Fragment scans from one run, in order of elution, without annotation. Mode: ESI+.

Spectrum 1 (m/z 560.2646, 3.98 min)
m/z;rel_int
560.265;999
558.264;32
558.240;22
557.232;21
556.231;29
555.250;33
554.247;47
536.233;25
534.202;20
524.248;53
516.181;23
506.236;22
506.191;21
469.021;18
464.500;16
259.102;19
248.102;19
152.959;16

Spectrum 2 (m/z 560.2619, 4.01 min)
m/z;rel_int
560.265;999
557.234;77
523.188;43
517.183;34
501.222;41
497.236;42
400.917;42
352.090;41
337.252;60
315.091;41
283.942;43
211.145;45
202.936;37
180.888;35
170.960;46
146.068;42
111.065;54
105.068;39

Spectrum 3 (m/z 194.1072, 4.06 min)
m/z;rel_int
192.134;71
154.935;60
151.126;115
148.135;99
147.034;69
137.077;68
136.044;112
135.044;999
133.911;84
132.007;82
120.046;69
109.963;76
107.050;572
105.042;66
86.975;58
84.965;71
83.055;65
79.052;60

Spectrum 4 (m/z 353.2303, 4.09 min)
m/z;rel_int
353.231;999
349.010;79
337.252;73
335.217;110
322.175;73
299.897;82
286.084;88
285.096;87
255.089;73
239.188;78
229.161;70
197.121;85
180.914;104
172.950;70
157.102;99
123.083;70
110.074;85
81.071;91

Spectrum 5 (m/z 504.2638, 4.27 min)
m/z;rel_int
504.266;999
502.282;51
487.259;143
486.253;210
468.239;128
461.007;39
459.750;41
442.277;37
438.524;42
431.076;52
417.204;38
411.144;33
389.472;35
253.192;39
215.064;42
209.081;34
202.103;35
177.124;37

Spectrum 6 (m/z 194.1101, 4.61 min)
m/z;rel_int
180.903;80
170.961;80
169.910;108
154.943;86
153.947;94
149.052;166
137.048;116
136.048;161
135.044;999
132.994;90
123.094;96
122.020;86
119.002;90
113.938;98
108.054;108
107.050;607
98.059;139
92.898;86

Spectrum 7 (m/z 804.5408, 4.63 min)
m/z;rel_int
804.540;999
802.399;88
801.739;173
710.998;142
685.845;81
679.447;102
659.218;78
616.106;100
530.795;133
505.283;81
466.129;104
428.221;138
398.766;83
347.160;97
250.177;133
217.034;97
124.908;112
123.045;88

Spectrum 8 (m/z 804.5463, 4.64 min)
m/z;rel_int
804.541;999
714.132;101
702.806;105
644.009;186
632.194;101
622.048;99
595.754;101
561.988;184
541.739;128
476.001;121
467.962;110
446.951;103
433.783;115
319.875;159
315.032;103
304.072;119
100.946;103
84.081;115

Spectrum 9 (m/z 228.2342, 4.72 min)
m/z;rel_int
215.038;664
189.035;999
183.988;308
183.070;260
171.026;497
161.044;625
145.064;361
129.067;409
128.062;995
108.091;233
100.936;396
95.085;436
91.059;220
85.064;238
84.959;436
83.084;334
82.072;242
81.068;317

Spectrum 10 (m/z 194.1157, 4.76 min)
m/z;rel_int
194.119;121
179.914;55
177.102;44
164.987;64
148.121;50
138.024;54
136.930;72
135.044;999
124.955;46
119.083;45
108.053;105
107.084;48
107.048;210
100.075;51
95.058;44
90.903;96
84.959;87
77.037;85

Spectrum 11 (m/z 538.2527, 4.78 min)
m/z;rel_int
538.252;999
522.255;78
520.232;91
503.246;89
502.228;178
452.844;95
416.836;91
407.179;119
403.064;89
378.840;76
377.103;76
371.206;70
364.972;97
286.009;91
258.107;78
257.039;82
154.940;82
86.097;80

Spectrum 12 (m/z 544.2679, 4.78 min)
m/z;rel_int
544.270;999
508.258;70
506.255;57
483.982;59
456.741;73
444.963;57
430.129;60
370.364;88
360.017;66
303.306;92
269.186;56
235.076;68
232.910;86
229.922;53
184.070;60
153.017;102
86.096;68
79.054;69

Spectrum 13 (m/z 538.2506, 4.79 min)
m/z;rel_int
538.250;999
529.087;88
521.251;135
520.238;284
502.225;188
501.186;95
473.854;93
458.852;95
428.265;93
361.949;84
320.093;112
302.166;93
271.948;115
240.980;90
204.083;95
160.899;99
124.125;101
120.078;88

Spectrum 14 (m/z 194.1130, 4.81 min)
m/z;rel_int
168.947;47
153.025;33
140.951;54
137.068;36
136.048;159
135.045;999
134.947;56
132.905;69
119.069;46
118.918;47
108.039;53
107.050;552
97.995;51
94.064;41
84.960;76
83.977;50
83.929;57

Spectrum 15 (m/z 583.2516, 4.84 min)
m/z;rel_int
583.252;284
555.133;142
506.200;155
505.193;126
496.220;160
493.181;142
465.419;142
447.241;214
434.680;150
432.293;168
431.274;194
394.352;137
376.005;139
300.105;132
299.136;168
298.123;145
297.123;999
107.085;150

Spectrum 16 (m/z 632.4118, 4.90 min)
m/z;rel_int
483.261;60
466.255;95
465.253;268
448.245;43
447.242;176
431.279;73
410.256;52
374.275;47
373.274;189
357.269;34
356.268;348
355.264;999
337.256;33
319.240;35

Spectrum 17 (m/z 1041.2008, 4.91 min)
m/z;rel_int
857.537;96
856.530;341
855.531;558
837.550;68
837.062;59
818.589;156
817.581;282
634.414;65
633.916;103
633.414;281
632.917;771
632.413;999
623.912;157
623.410;147
374.278;172
373.273;512
356.271;61
355.264;323

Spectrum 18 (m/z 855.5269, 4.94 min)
m/z;rel_int
855.522;999
851.826;76
633.876;91
521.221;62
506.197;67
483.268;199
466.259;75
465.257;205
449.239;123
448.239;130
447.247;379
442.268;93
431.270;158
373.275;65
355.259;84
230.078;55
205.100;60
110.057;54

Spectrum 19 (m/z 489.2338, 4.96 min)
m/z;rel_int
483.276;236
465.255;999
454.264;183
453.259;770
448.235;171
447.242;556
433.241;243
432.292;166
431.279;436
430.237;234
429.238;185
356.271;335
355.265;142
337.116;142
323.130;171
227.152;137
176.060;147
80.946;445

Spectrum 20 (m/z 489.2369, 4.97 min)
m/z;rel_int
466.252;168
465.254;999
453.257;610
447.244;949
438.246;221
435.243;247
433.242;226
432.285;326
431.276;497
430.241;174
429.231;205
420.217;229
411.231;155
355.269;337
334.694;137
300.206;131
223.889;179
80.948;539

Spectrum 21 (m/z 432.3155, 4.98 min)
m/z;rel_int
414.298;892
388.971;737
376.166;773
373.198;619
358.261;619
355.272;619
354.051;642
343.214;619
334.072;761
321.261;797
289.894;642
243.149;619
199.150;999
163.026;713
148.123;832
137.066;606
119.084;713
85.064;619

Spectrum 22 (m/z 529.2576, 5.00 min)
m/z;rel_int
525.008;85
494.203;96
483.268;98
474.708;78
466.266;99
464.074;102
433.275;73
432.281;264
431.277;999
430.895;78
411.210;105
380.737;92
368.975;107
355.263;98
325.070;88
319.134;76
300.880;72
285.007;108

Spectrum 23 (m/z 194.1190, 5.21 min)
m/z;rel_int
194.119;190
184.873;79
179.100;107
171.038;102
170.964;81
166.865;79
158.923;71
150.097;94
146.901;82
136.990;81
136.936;90
135.096;123
135.044;709
127.005;71
111.078;96
107.048;999
99.987;132
92.899;86

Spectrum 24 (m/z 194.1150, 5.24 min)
m/z;rel_int
178.131;61
176.071;78
165.900;73
162.899;78
150.909;61
146.978;69
136.930;69
136.047;144
135.114;73
135.043;999
131.069;104
122.023;81
118.926;66
116.934;83
108.052;88
107.050;952
96.077;85
84.958;71

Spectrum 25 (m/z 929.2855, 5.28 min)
m/z;rel_int
917.999;106
851.002;92
820.866;120
815.861;80
723.438;80
717.946;90
659.367;80
645.002;80
638.991;94
544.770;130
484.873;139
483.390;108
309.261;177
308.255;999
287.279;134
271.128;111
212.106;108
110.074;153

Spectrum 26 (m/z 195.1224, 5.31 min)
m/z;rel_int
192.888;62
185.930;67
170.912;66
159.945;69
156.960;76
154.943;64
154.077;60
152.932;67
143.970;57
136.933;135
135.043;999
129.023;64
118.918;99
107.049;183
106.072;64
85.948;80
76.930;95

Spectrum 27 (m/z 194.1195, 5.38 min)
m/z;rel_int
194.117;69
180.907;65
170.939;74
150.967;77
136.931;252
136.056;129
135.044;999
134.034;69
131.983;53
120.079;85
117.062;88
108.911;99
107.048;430
98.985;58
91.056;139
86.991;67
86.945;83
84.959;69

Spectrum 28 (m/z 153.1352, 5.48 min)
m/z;rel_int
137.110;658
134.065;548
118.921;463
116.929;390
112.099;475
108.060;341
104.954;682
102.944;451
100.070;645
97.949;439
96.082;999
90.947;317
85.950;694
83.069;560

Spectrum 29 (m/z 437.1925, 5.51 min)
m/z;rel_int
437.190;999
419.861;81
411.035;70
397.286;70
381.158;72
379.771;81
363.018;98
319.857;89
301.925;89
299.202;74
292.054;83
227.082;72
178.943;111
175.068;77
174.968;79
156.906;79
113.964;136
100.074;74

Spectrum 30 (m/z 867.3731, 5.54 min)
m/z;rel_int
670.073;32
527.052;44
456.155;31
455.168;137
454.172;239
453.167;999
437.195;61
413.206;39
370.860;31
337.001;39
267.111;36
153.030;39
139.093;37

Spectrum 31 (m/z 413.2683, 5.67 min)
m/z;rel_int
413.270;999
375.265;99
362.134;104
325.888;162
301.091;111
297.172;106
287.995;106
276.894;111
271.981;109
238.041;87
211.032;220
205.010;92
203.894;97
175.030;90
163.000;102
156.892;119
139.009;99
130.090;240

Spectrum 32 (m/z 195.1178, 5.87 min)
m/z;rel_int
195.115;62
190.962;65
183.032;86
181.061;72
154.077;62
150.912;67
146.912;87
137.045;63
136.983;70
135.044;999
134.880;70
116.990;111
107.050;407
91.058;175
89.904;86
85.075;94
83.941;77
82.933;72

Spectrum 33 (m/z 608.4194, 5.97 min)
m/z;rel_int
467.268;132
450.262;61
449.257;220
432.252;62
431.247;164
412.276;38
359.289;30
358.284;296
357.279;999
339.266;60
221.154;45
195.138;36

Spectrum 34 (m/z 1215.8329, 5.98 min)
m/z;rel_int
829.558;56
826.548;37
825.544;136
824.545;536
823.540;999
431.256;56

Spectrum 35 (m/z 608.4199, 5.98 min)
m/z;rel_int
608.425;45
468.267;45
467.268;114
450.260;68
449.259;214
431.246;96
421.283;32
412.773;36
403.271;32
358.282;229
357.279;999
339.264;63
247.175;31

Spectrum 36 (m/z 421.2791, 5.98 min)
m/z;rel_int
412.203;266
411.194;450
407.259;109
370.098;116
358.287;218
357.277;999
347.091;100
344.085;102
336.187;120
331.191;102
229.165;116
195.139;136
194.121;125
190.138;159
181.119;154
121.102;107
111.081;136
79.058;127

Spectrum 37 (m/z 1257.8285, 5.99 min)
m/z;rel_int
867.536;40
866.535;40
865.529;80
476.242;97
475.238;370
474.245;294
473.240;999

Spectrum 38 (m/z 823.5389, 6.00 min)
m/z;rel_int
823.542;999
686.354;73
628.410;209
627.893;250
627.393;295
626.395;116
551.567;67
467.277;273
450.256;83
449.255;309
448.239;120
447.235;86
437.195;153
432.255;210
431.272;269
431.253;207
416.288;75
415.289;150

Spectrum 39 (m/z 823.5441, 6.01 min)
m/z;rel_int
823.538;999
821.499;55
756.191;66
704.419;83
627.403;72
618.864;81
618.386;127
610.753;74
597.353;55
514.276;62
490.702;71
467.277;98
450.266;101
449.264;65
437.191;178
432.254;108
431.255;298
391.136;58

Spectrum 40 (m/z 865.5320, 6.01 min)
m/z;rel_int
628.412;112
552.326;64
493.271;77
484.934;63
477.254;84
476.238;83
475.238;447
474.248;421
473.240;999
471.303;66
450.259;66
438.268;89
437.264;204
355.263;82
337.271;119
299.149;68
176.151;70
95.090;83

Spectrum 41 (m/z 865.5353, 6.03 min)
m/z;rel_int
824.532;121
823.536;117
627.726;96
520.329;106
511.740;91
486.770;90
476.239;175
475.795;148
475.242;244
474.244;276
473.241;999
449.265;156
437.264;389
431.242;87
415.292;120
357.274;142
109.097;88
80.947;153

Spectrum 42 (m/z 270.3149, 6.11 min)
m/z;rel_int
270.312;999
227.039;98
223.171;96
222.137;88
206.891;86
203.239;66
198.112;86
189.025;82
186.221;559
183.913;74
177.089;64
168.979;74
167.143;88
160.920;70
152.969;104
148.069;98
124.021;80
94.027;68

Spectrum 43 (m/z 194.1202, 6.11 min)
m/z;rel_int
194.120;114
188.921;37
169.139;88
151.091;54
149.056;56
139.113;63
137.057;85
135.900;46
135.043;999
107.047;492
98.059;54

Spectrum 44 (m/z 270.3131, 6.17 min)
m/z;rel_int
270.315;999
247.061;50
242.851;60
238.055;57
235.070;80
229.070;67
226.158;55
214.097;55
201.113;62
194.968;54
191.018;55
187.220;100
186.223;319
184.922;67
144.993;54
111.079;54
102.128;68
83.084;65

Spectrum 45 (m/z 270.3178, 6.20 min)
m/z;rel_int
270.316;999
254.256;95
252.872;56
233.073;67
215.043;60
213.926;78
213.129;84
186.223;271
184.890;70
183.910;74
174.902;74
165.091;60
163.018;59
135.049;68
99.044;78
95.050;67
88.074;54
84.962;60

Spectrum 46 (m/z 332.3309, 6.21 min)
m/z;rel_int
332.334;866
281.181;67
260.096;57
258.859;69
258.042;63
241.271;72
240.269;999
240.099;66
236.998;76
226.871;73
210.876;54
172.957;73
144.040;63
122.106;54
92.058;179
91.055;365
90.948;42
80.947;42

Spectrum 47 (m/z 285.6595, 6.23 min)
m/z;rel_int
265.060;316
243.954;436
243.850;308
243.138;668
236.982;360
233.900;346
206.888;308
196.092;316
192.961;398
184.070;999
159.114;323
115.957;316
112.989;398
109.057;316
104.105;579
95.084;331
90.981;421
86.092;331

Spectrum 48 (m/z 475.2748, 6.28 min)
m/z;rel_int
475.270;273
463.432;127
446.267;466
445.263;999
427.260;161
361.324;130
221.032;117
219.032;546
208.031;172
201.027;286
190.029;127
187.046;585
177.028;180
139.987;133
129.987;317
120.003;393
104.007;448
80.948;278

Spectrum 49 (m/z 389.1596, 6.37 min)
m/z;rel_int
353.266;140
351.264;110
324.096;125
323.075;226
287.055;506
253.071;103
249.935;125
247.046;999
229.034;495
217.020;127
213.021;161
212.027;252
211.024;295
190.024;103
172.992;105
149.022;144
121.062;105
91.052;159

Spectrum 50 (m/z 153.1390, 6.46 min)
m/z;rel_int
153.140;999
126.103;40
125.107;159
116.972;43
114.084;55
111.062;65
109.073;66
106.064;49
98.084;84
96.081;74

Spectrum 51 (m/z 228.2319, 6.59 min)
m/z;rel_int
228.233;999
203.879;88
185.032;126
177.023;99
172.169;99
169.179;92
163.152;103
161.024;101
143.081;88
133.064;85
121.967;92
121.102;112
116.978;130
109.099;97
98.972;97
95.089;180
90.977;106
80.946;85

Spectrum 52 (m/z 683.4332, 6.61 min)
m/z;rel_int
683.429;999
546.348;166
539.514;230
517.266;101
505.358;126
505.126;106
487.282;280
446.126;136
367.339;116
345.242;267
312.153;131
213.118;126
180.075;114
169.011;119
159.113;121
149.139;136
109.102;217
104.108;166

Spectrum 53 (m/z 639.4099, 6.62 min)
m/z;rel_int
639.414;999
637.128;66
536.177;80
424.012;74
373.358;83
344.123;85
297.142;89
284.159;80
279.118;66
264.277;66
261.087;97
227.947;66
198.859;80
197.076;76
184.883;76
184.074;269
123.037;66
99.088;87

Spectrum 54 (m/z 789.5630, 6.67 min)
m/z;rel_int
789.562;697
787.660;57
688.150;53
671.037;75
568.978;70
563.186;57
443.244;62
390.976;47
367.262;47
357.294;62
317.203;52
306.940;47
299.252;72
264.274;63
226.949;102
185.078;54
184.074;999
126.001;66

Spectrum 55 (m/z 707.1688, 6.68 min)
m/z;rel_int
707.175;999
703.462;80
500.158;88
419.119;82
404.910;82
354.926;78
343.137;110
343.026;124
320.868;82
317.211;131
298.107;126
275.969;91
266.178;78
239.109;76
216.925;82
185.076;323
184.075;887
81.016;105

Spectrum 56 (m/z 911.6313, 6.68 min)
m/z;rel_int
911.626;999
732.385;83
611.428;83
602.099;86
547.355;81
534.177;79
488.288;69
418.194;69
317.223;88
315.186;142
304.847;67
275.038;69
274.102;83
268.016;78
201.890;78
195.061;86
179.074;106
104.105;66

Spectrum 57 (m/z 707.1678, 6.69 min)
m/z;rel_int
707.166;880
705.429;71
530.340;47
511.231;59
445.199;46
440.786;52
405.161;46
357.054;50
343.204;59
317.207;116
294.097;50
285.818;46
268.827;67
236.139;47
184.892;77
184.075;999
169.050;49
118.091;67

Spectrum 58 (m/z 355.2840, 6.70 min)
m/z;rel_int
355.280;999
264.270;114
235.166;180
233.166;114
222.160;139
181.094;106
177.098;102
175.146;185
151.078;158
141.095;104
133.069;172
119.089;232
115.057;156
109.098;189
107.086;155
105.070;218
103.038;97
99.028;207

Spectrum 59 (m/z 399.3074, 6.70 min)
m/z;rel_int
399.309;999
357.245;110
299.277;208
298.277;186
287.222;90
252.268;94
235.904;82
234.034;102
233.131;78
224.219;80
190.906;120
178.128;135
146.982;76
134.972;80
117.959;133
115.964;84
111.044;94
89.000;96

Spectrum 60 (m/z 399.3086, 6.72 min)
m/z;rel_int
399.308;999
379.184;62
343.215;79
298.273;487
271.942;55
264.272;115
257.010;79
197.157;88
191.027;98
184.077;97
172.955;81
159.019;61
149.063;85
117.960;53
115.059;77
113.104;68
95.086;81
94.946;59

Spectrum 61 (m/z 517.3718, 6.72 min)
m/z;rel_int
517.376;999
458.342;61
350.143;63
297.125;56
295.837;59
293.026;63
289.087;69
271.115;59
258.158;54
251.123;59
225.042;120
201.884;82
179.032;76
158.959;61
129.101;59
109.102;92
93.076;70
83.065;94

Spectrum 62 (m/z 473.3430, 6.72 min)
m/z;rel_int
473.346;999
471.269;62
443.335;57
431.015;38
363.168;42
356.292;37
347.204;45
320.146;44
307.103;37
289.088;98
264.189;71
213.055;152
208.967;60
203.143;51
193.907;46
95.087;44
80.946;40
76.020;41

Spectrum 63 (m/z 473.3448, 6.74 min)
m/z;rel_int
473.344;999
467.146;68
415.307;61
397.290;91
377.184;63
363.180;61
336.137;65
328.804;77
316.112;73
248.940;63
213.058;93
185.892;63
184.881;124
183.097;68
179.916;70
133.102;70
128.955;70
86.086;70

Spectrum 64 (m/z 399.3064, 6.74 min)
m/z;rel_int
399.312;999
357.154;67
354.239;98
351.237;74
343.225;146
339.052;116
306.981;88
299.282;88
236.920;70
197.174;97
195.009;68
184.070;65
159.989;70
139.982;86
139.074;90
125.100;68
124.996;70
121.063;74

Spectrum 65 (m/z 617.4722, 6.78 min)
m/z;rel_int
558.019;74
540.010;287
502.301;33
477.987;173
475.992;56
457.994;34
455.997;72
413.970;32
393.973;33
351.962;60
332.226;220
331.222;999
289.947;34
269.940;39
207.984;36
199.014;34

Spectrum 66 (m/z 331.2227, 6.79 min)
m/z;rel_int
331.221;999
329.176;133
311.130;120
281.973;94
269.103;114
220.874;94
218.866;143
200.861;187
188.996;117
161.136;169
149.057;146
137.124;91
133.103;101
131.003;94
123.124;143
110.058;135
105.982;96
104.990;333

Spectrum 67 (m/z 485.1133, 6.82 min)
m/z;rel_int
485.114;999
483.280;83
465.295;96
446.125;70
341.158;74
331.233;72
265.170;83
255.227;69
244.984;74
227.122;69
222.906;70
217.002;70
212.234;90
200.050;90
185.163;74
142.161;113
108.044;83
95.054;97

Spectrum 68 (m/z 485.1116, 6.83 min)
m/z;rel_int
485.115;999
441.064;113
438.268;110
437.265;121
436.347;105
429.257;127
312.191;132
303.831;105
292.305;110
283.278;160
221.091;110
209.030;119
197.077;121
190.992;121
158.964;105
132.986;113
95.050;144
86.094;110

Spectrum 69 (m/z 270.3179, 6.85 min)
m/z;rel_int
270.317;999
268.265;19
231.981;28
230.140;27
229.024;31
208.221;14
187.222;87
186.223;228
153.053;27
142.996;24
131.000;20
129.153;29
117.074;27
114.130;59
102.125;54
100.111;26
100.076;31
84.958;20

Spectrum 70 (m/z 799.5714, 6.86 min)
m/z;rel_int
745.530;39
373.279;151
357.268;66
356.267;323
355.263;999
353.245;41
337.253;61
319.241;78
227.144;31
184.074;625

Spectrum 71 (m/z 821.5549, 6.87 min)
m/z;rel_int
821.551;803
817.691;82
755.170;36
736.940;37
731.966;36
642.592;52
512.197;39
475.224;36
413.267;43
233.165;45
185.076;130
184.074;999
180.160;47
174.952;36
150.935;36
124.999;38
123.039;42
87.045;40

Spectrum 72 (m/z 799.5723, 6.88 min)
m/z;rel_int
728.529;51
614.557;40
611.326;44
536.433;39
514.294;40
415.784;47
374.270;62
373.275;99
356.269;194
355.263;402
319.247;85
229.154;67
198.220;45
185.077;107
184.074;999
171.124;76
119.954;40
115.965;42

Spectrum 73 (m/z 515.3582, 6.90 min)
m/z;rel_int
515.354;999
348.227;109
285.934;112
256.268;416
252.137;109
243.122;114
243.086;133
234.084;125
229.103;161
196.917;221
184.887;221
162.066;161
149.018;161
128.952;109
123.044;112
117.093;133
90.976;193
80.946;127

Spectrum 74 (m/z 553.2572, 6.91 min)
m/z;rel_int
553.257;999
551.628;168
550.629;146
437.256;43
419.174;94
405.358;28
395.293;30
394.851;34
327.239;34
326.304;27
321.134;30
298.348;43
287.191;66
268.231;28
259.089;27
249.143;35
165.054;31
137.096;27

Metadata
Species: Bacteroides fragilis
Acquired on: maXis
Sample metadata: strain: Bacteroides fragilis CL03T12C07; time: 72 h anaerobic incubation; material: bacterial culture; medium: fecal culture medium with bile salts; extract: methanol; method: polar C18 reverse phase, positive ESI, maXis Q-ToF
Study: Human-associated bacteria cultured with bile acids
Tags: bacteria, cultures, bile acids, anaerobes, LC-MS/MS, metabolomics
